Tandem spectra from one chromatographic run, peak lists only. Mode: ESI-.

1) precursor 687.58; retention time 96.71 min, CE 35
641.72(100) / 669.32(10) / 671.12(5)

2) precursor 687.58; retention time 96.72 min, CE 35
314.40(3) / 518.13(4) / 534.23(3) / 594.39(5) / 604.94(3) / 620.16(4) / 627.15(4) / 627.93(3) / 642.03(7) / 642.76(100) / 644.16(9) / 652.34(5) / 670.75(8) / 671.38(4) / 672.53(4)

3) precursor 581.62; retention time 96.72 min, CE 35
331.00(15) / 381.31(10) / 428.67(11) / 491.24(9) / 493.54(23) / 507.54(10) / 512.89(12) / 519.62(14) / 521.37(21) / 523.41(16) / 535.27(16) / 537.37(42) / 538.02(13) / 545.28(13) / 553.01(14) / 563.45(100) / 564.61(10) / 581.68(10)

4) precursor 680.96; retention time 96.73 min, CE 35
219.05(19) / 277.50(14) / 281.00(20) / 383.33(20) / 412.30(15) / 431.03(16) / 603.34(19) / 606.95(31) / 619.33(27) / 620.43(25) / 622.12(18) / 634.08(19) / 636.26(55) / 637.29(25) / 653.16(17) / 660.86(21) / 662.47(94) / 663.35(100)

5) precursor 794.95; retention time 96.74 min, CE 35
464.20(5) / 730.98(55) / 748.49(100) / 776.48(3)

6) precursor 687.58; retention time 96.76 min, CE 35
641.59(100) / 669.31(9) / 670.33(4)

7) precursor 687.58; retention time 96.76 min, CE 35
553.07(3) / 620.25(3) / 627.18(8) / 641.24(4) / 642.75(100) / 645.19(5) / 660.47(3) / 669.37(3) / 670.39(13) / 671.21(3)

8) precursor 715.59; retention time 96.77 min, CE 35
461.48(36) / 669.44(4) / 671.47(4) / 697.31(4) / 699.72(100)

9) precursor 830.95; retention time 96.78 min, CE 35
241.19(19) / 381.05(40) / 431.08(32) / 454.45(15) / 553.41(54) / 577.48(49) / 702.74(21) / 761.87(16) / 762.93(22) / 776.67(34) / 784.75(21) / 792.50(16) / 793.64(22) / 794.46(20) / 805.55(18) / 811.04(41) / 812.60(100) / 813.67(20)

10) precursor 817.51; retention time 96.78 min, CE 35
280.39(5) / 537.26(80) / 538.42(100) / 539.43(21) / 561.37(45) / 562.39(49) / 563.32(6) / 686.47(6) / 714.26(5) / 755.49(12) / 760.95(6) / 772.20(42) / 772.81(6) / 773.83(8) / 781.66(9) / 799.02(6) / 799.86(9) / 800.65(12)

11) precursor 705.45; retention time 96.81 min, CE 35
277.28(100) / 278.73(12) / 279.37(87) / 445.34(18) / 447.24(11) / 603.36(5) / 643.13(5) / 645.59(6) / 648.50(5) / 653.38(7) / 661.84(11) / 663.07(12) / 663.87(7) / 673.89(6) / 686.89(9) / 688.27(6) / 689.34(56) / 690.13(11)

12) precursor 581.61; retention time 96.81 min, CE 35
280.99(18) / 318.96(9) / 331.19(9) / 353.37(8) / 381.13(13) / 409.44(8) / 457.21(8) / 512.83(9) / 519.54(11) / 521.64(14) / 523.56(10) / 535.54(24) / 537.42(41) / 538.29(11) / 543.24(8) / 545.46(8) / 563.53(100) / 564.62(13)

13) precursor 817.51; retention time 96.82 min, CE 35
537.28(100) / 538.44(89) / 539.49(17) / 540.72(4) / 555.34(5) / 561.35(36) / 562.37(55) / 563.47(12) / 597.05(5) / 650.93(5) / 654.74(5) / 706.95(8) / 725.08(4) / 772.27(54) / 773.59(10) / 774.57(13) / 775.81(5) / 800.56(9)

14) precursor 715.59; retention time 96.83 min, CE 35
461.35(50) / 669.36(11) / 671.11(4) / 697.08(4) / 697.75(7) / 699.65(100)

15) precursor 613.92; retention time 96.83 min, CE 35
269.49(17) / 313.21(18) / 383.07(15) / 385.18(24) / 439.80(20) / 467.61(26) / 484.73(17) / 530.70(16) / 554.57(17) / 555.40(24) / 567.09(26) / 569.47(30) / 577.54(20) / 580.80(18) / 592.20(16) / 595.36(71) / 596.46(100) / 597.41(16)

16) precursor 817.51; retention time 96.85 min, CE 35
537.29(100) / 538.33(9) / 561.38(44) / 562.38(4) / 763.29(3) / 771.30(4) / 773.43(4) / 781.07(3) / 799.45(6)

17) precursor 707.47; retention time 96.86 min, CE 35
277.27(68) / 279.31(100) / 429.34(6) / 445.27(13) / 447.33(15) / 453.61(3) / 617.70(4) / 621.75(9) / 645.44(5) / 647.61(10) / 649.61(15) / 653.74(5) / 662.85(9) / 663.67(6) / 671.11(6) / 688.58(15) / 689.70(55) / 698.51(4)

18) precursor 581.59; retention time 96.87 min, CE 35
281.11(13) / 318.97(10) / 381.02(11) / 483.33(8) / 493.61(6) / 494.57(7) / 507.39(7) / 513.46(7) / 519.37(18) / 521.44(33) / 523.41(7) / 537.28(26) / 538.30(13) / 545.34(17) / 553.62(8) / 560.88(7) / 563.40(100) / 564.46(20)

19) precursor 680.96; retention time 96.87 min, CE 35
255.46(12) / 331.06(12) / 381.06(29) / 431.10(32) / 444.52(12) / 509.40(14) / 564.33(21) / 591.79(13) / 620.57(20) / 621.65(16) / 622.66(24) / 634.32(33) / 635.19(21) / 636.40(13) / 643.82(28) / 661.08(36) / 662.69(100) / 663.64(20)

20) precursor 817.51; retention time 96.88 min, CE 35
534.49(5) / 537.33(94) / 538.45(100) / 561.41(32) / 562.38(35) / 563.34(22) / 565.29(5) / 635.38(5) / 658.03(4) / 726.34(8) / 728.14(10) / 754.54(5) / 772.22(78) / 772.96(5) / 774.51(9) / 782.92(9) / 799.40(8) / 800.64(31)

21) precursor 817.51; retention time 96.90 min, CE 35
537.35(100) / 538.40(10) / 561.42(50) / 562.42(8) / 757.68(3) / 770.84(6) / 796.96(7) / 799.15(10)

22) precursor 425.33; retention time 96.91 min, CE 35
363.35(51) / 367.28(4) / 379.33(21) / 381.34(14) / 389.28(24) / 405.03(4) / 407.33(100)

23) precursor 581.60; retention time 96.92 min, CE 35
281.04(8) / 331.18(12) / 381.20(15) / 431.14(9) / 479.58(8) / 493.42(11) / 509.42(7) / 512.92(8) / 515.25(7) / 519.04(7) / 521.68(10) / 523.44(24) / 535.31(12) / 537.50(21) / 547.52(9) / 559.33(9) / 563.46(100) / 564.30(13)

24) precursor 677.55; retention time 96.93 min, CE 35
255.34(10) / 293.30(15) / 337.39(8) / 561.40(8) / 589.53(9) / 591.49(7) / 592.96(12) / 605.36(9) / 609.22(8) / 615.49(42) / 617.46(9) / 625.45(14) / 631.30(17) / 633.69(35) / 641.68(14) / 658.85(17) / 659.72(100) / 660.60(11)

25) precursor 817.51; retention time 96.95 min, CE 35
537.30(100) / 538.48(13) / 561.33(69) / 562.35(9) / 641.51(3) / 759.67(3) / 770.83(5) / 799.15(6)

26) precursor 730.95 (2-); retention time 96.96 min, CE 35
231.06(26) / 275.27(30) / 280.98(61) / 293.28(40) / 308.28(25) / 325.28(73) / 380.98(31) / 412.32(20) / 413.41(24) / 430.96(37) / 481.12(26) / 666.16(18) / 684.35(60) / 686.92(21) / 712.42(100) / 713.50(64) / 714.70(30) / 716.70(28)

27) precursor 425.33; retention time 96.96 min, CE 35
339.45(4) / 363.40(50) / 367.42(3) / 379.37(18) / 381.41(18) / 389.45(20) / 405.12(3) / 407.43(100)

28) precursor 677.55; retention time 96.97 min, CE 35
389.37(8) / 407.56(14) / 463.53(8) / 473.44(7) / 503.23(8) / 575.75(8) / 589.30(8) / 610.14(7) / 615.65(8) / 617.16(13) / 619.43(11) / 631.64(22) / 633.47(38) / 641.96(11) / 647.56(7) / 656.84(14) / 659.51(100) / 660.33(7)

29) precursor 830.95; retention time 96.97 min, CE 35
269.18(58) / 281.04(25) / 330.81(19) / 430.90(21) / 469.12(32) / 551.26(25) / 553.26(100) / 565.21(25) / 571.34(26) / 576.88(25) / 657.15(35) / 756.47(24) / 762.77(45) / 770.62(92) / 784.67(29) / 786.49(22) / 787.65(43) / 812.77(55)

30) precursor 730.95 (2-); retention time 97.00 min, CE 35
219.07(27) / 255.24(54) / 265.50(26) / 269.12(20) / 281.16(24) / 293.23(57) / 319.02(24) / 325.27(100) / 331.08(71) / 381.05(42) / 431.18(23) / 526.92(28) / 534.31(22) / 684.69(32) / 692.30(40) / 711.06(30) / 712.39(68) / 713.56(88)

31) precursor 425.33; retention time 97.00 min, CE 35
363.39(46) / 364.91(4) / 367.36(4) / 379.40(21) / 381.32(12) / 389.46(18) / 405.03(4) / 407.37(100)

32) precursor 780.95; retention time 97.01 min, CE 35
369.24(6) / 430.92(15) / 461.55(7) / 525.67(10) / 534.56(7) / 617.47(7) / 631.01(10) / 649.60(7) / 678.70(9) / 701.33(7) / 720.57(10) / 734.30(10) / 735.21(9) / 736.71(26) / 740.96(10) / 742.36(8) / 762.53(100) / 763.56(22)

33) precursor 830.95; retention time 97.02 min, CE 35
281.21(47) / 368.85(21) / 374.94(26) / 431.21(56) / 471.32(33) / 481.13(22) / 563.29(22) / 577.47(34) / 581.01(21) / 699.46(34) / 710.47(33) / 724.82(30) / 770.51(87) / 776.56(100) / 787.58(65) / 810.71(26) / 813.21(66) / 815.58(95)

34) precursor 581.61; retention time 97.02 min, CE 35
281.07(8) / 319.20(8) / 327.26(6) / 331.00(7) / 380.99(10) / 397.54(7) / 513.01(13) / 514.01(8) / 519.31(23) / 521.34(13) / 523.36(19) / 535.21(11) / 537.46(19) / 543.38(10) / 545.11(8) / 561.09(6) / 563.41(100) / 564.54(20)

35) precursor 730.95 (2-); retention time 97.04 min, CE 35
230.93(32) / 249.43(24) / 255.29(79) / 275.54(25) / 281.16(67) / 293.37(26) / 325.19(100) / 330.99(22) / 431.07(27) / 462.30(30) / 481.01(25) / 600.67(23) / 639.64(25) / 684.28(43) / 712.86(93) / 713.64(58) / 714.63(30) / 715.66(27)

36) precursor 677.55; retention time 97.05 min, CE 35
255.31(12) / 440.41(19) / 572.58(11) / 573.56(16) / 590.75(24) / 591.67(18) / 593.08(12) / 610.32(20) / 613.09(13) / 615.59(50) / 617.84(22) / 631.48(35) / 633.09(17) / 633.70(26) / 639.92(23) / 641.25(33) / 659.67(100) / 667.24(20)

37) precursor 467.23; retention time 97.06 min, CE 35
405.47(4) / 423.38(7) / 449.26(100) / 450.26(27) / 451.40(5)

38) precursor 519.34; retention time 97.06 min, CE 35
264.97(13) / 459.28(6) / 475.35(39) / 476.46(14) / 477.47(4) / 501.36(100) / 502.40(50) / 503.39(47) / 504.41(18)

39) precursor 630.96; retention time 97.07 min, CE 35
219.00(43) / 281.00(34) / 313.27(36) / 331.17(53) / 487.14(36) / 497.13(30) / 554.16(56) / 568.41(28) / 569.32(34) / 572.56(43) / 584.84(39) / 587.43(88) / 594.22(31) / 595.20(37) / 596.74(28) / 612.49(91) / 613.11(66) / 613.73(100)

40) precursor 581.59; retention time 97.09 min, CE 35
269.10(9) / 381.06(13) / 475.56(6) / 489.14(5) / 507.45(8) / 513.23(14) / 519.53(18) / 521.44(7) / 523.43(22) / 535.27(18) / 537.30(27) / 541.22(6) / 543.29(8) / 545.36(11) / 547.75(18) / 562.36(6) / 563.45(100) / 581.34(6)

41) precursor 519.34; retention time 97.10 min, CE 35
265.16(9) / 465.29(4) / 475.35(33) / 476.39(7) / 477.46(4) / 501.36(100) / 502.40(31) / 503.32(32) / 504.34(10)

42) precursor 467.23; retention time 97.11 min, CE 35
405.52(5) / 423.48(5) / 449.27(100) / 450.27(24) / 451.28(5)

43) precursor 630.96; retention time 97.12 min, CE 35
299.99(20) / 331.00(24) / 379.49(20) / 380.93(38) / 431.08(22) / 543.57(24) / 551.18(24) / 556.35(24) / 562.51(23) / 571.43(18) / 584.36(23) / 587.45(43) / 594.46(32) / 601.87(26) / 611.75(26) / 612.40(56) / 613.05(100) / 613.77(19)

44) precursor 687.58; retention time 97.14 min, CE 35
626.08(3) / 641.60(100) / 651.34(3) / 669.24(10) / 670.19(3)

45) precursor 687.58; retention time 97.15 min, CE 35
641.88(9) / 642.71(100) / 643.69(7) / 668.90(3) / 669.89(5) / 671.22(9)

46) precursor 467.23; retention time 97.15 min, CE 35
405.40(6) / 422.64(3) / 423.40(4) / 448.71(6) / 449.33(100) / 450.28(22) / 451.31(4)

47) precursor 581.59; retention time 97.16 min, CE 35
281.13(15) / 465.31(18) / 477.28(13) / 493.26(8) / 507.58(8) / 513.80(11) / 514.93(7) / 519.50(16) / 521.43(33) / 523.26(11) / 535.60(14) / 537.44(31) / 545.37(11) / 547.59(7) / 562.55(7) / 563.58(100) / 564.30(9) / 571.91(13)

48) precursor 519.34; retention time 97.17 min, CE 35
265.11(17) / 475.34(44) / 476.46(12) / 501.36(100) / 502.45(30) / 503.39(35) / 504.47(15)

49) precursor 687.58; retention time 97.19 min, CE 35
641.64(100) / 667.01(5) / 668.99(6) / 670.98(3) / 672.00(3)

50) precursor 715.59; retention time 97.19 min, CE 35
461.36(38) / 669.60(4) / 697.11(7) / 699.73(100)

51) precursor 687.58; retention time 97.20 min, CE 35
517.19(3) / 581.31(3) / 642.61(100) / 644.81(3) / 669.03(4) / 670.32(8)

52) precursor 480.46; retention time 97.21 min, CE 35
255.49(14) / 281.08(35) / 327.25(13) / 330.25(13) / 331.02(18) / 419.42(21) / 422.49(13) / 434.70(31) / 435.45(25) / 436.51(26) / 437.32(25) / 444.56(32) / 449.41(27) / 453.57(13) / 462.15(48) / 462.93(28) / 463.64(100) / 464.53(23)

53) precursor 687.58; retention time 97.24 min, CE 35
641.54(100) / 651.33(3) / 669.48(3)

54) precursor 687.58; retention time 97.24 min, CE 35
484.45(3) / 608.27(3) / 642.72(100) / 670.22(3) / 673.09(5)

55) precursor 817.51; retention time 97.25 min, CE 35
354.82(4) / 518.29(5) / 537.33(100) / 538.45(62) / 539.39(14) / 561.19(36) / 562.39(65) / 581.29(3) / 593.63(3) / 674.31(4) / 755.91(4) / 771.77(5) / 772.58(17) / 774.43(6) / 780.31(4) / 798.85(5) / 799.68(8) / 800.75(5)

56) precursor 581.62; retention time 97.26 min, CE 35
280.98(21) / 285.33(7) / 327.19(8) / 383.07(10) / 409.38(20) / 423.38(8) / 467.36(9) / 507.60(7) / 519.79(11) / 521.36(24) / 523.62(11) / 535.46(33) / 537.39(35) / 545.62(7) / 547.37(14) / 562.82(14) / 563.53(100) / 564.36(8)

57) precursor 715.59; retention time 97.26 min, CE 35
461.34(43) / 669.81(6) / 697.53(4) / 699.66(100)

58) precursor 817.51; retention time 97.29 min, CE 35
254.08(7) / 483.47(6) / 537.35(99) / 538.40(100) / 539.19(17) / 556.33(6) / 561.31(59) / 562.41(71) / 563.33(8) / 713.69(6) / 726.40(11) / 733.46(6) / 756.97(8) / 772.57(16) / 774.03(17) / 782.38(13) / 799.78(18) / 800.65(34)

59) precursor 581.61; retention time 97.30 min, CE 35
281.01(10) / 327.08(7) / 331.15(14) / 381.08(10) / 409.26(6) / 445.71(6) / 519.55(31) / 521.29(31) / 522.94(9) / 535.49(9) / 537.47(39) / 538.28(6) / 545.43(18) / 547.43(13) / 551.67(6) / 563.44(100) / 564.54(20) / 581.78(7)

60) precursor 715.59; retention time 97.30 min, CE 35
461.47(43) / 669.39(5) / 699.58(100) / 700.22(3)

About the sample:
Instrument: LTQ-FT (Thermo Fisher Scientific)
Run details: a blank or control run
Title: LC-MS analysis of parsley
Repository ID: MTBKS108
